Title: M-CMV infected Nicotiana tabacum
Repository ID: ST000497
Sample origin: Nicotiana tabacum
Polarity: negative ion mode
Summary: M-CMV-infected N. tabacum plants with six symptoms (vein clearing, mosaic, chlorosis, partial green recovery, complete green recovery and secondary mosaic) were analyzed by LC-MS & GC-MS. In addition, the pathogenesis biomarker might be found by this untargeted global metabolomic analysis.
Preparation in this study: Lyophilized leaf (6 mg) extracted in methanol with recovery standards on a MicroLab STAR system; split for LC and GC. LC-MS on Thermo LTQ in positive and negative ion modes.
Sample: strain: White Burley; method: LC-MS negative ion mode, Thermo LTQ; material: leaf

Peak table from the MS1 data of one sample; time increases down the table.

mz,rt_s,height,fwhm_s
191.0,33,1.6e6,3
382.6,33,5.8e4,2
95.1,34,1.8e5,5
173.1,34,5.0e4,3
132.9,36,4.7e6,2
266.8,36,1.6e5,2
288.8,36,8.0e4,2
275.0,36,3.5e4,2
266.1,36,2.3e4,3
392.9,36,1.7e4,2
194.8,36,4.3e5,2
117.1,36,2.0e5,2
230.9,36,1.3e5,2
103.1,36,1.1e5,2
145.0,36,7.2e4,2
115.1,36,5.5e4,3
259.1,36,3.6e4,2
292.8,36,3.0e4,2
357.0,36,2.4e4,2
206.9,36,1.5e4,2
304.9,36,1.4e4,2
390.5,36,1.2e4,1
454.8,36,9.3e3,2
274.1,36,8.7e3,2
101.1,37,1.4e4,3
386.6,37,1.3e4,2
146.0,37,4.1e5,2
244.0,37,2.5e4,1
203.0,37,1.7e4,3
307.0,37,8.4e3,3
97.0,37,5.4e5,2
132.0,37,3.5e5,2
208.9,37,2.2e5,2
81.0,37,2.6e4,2
271.1,37,2.5e4,3
193.1,37,2.5e4,2
175.1,37,2.2e4,2
400.9,37,2.0e4,2
268.9,37,2.0e4,2
325.0,37,1.6e4,2
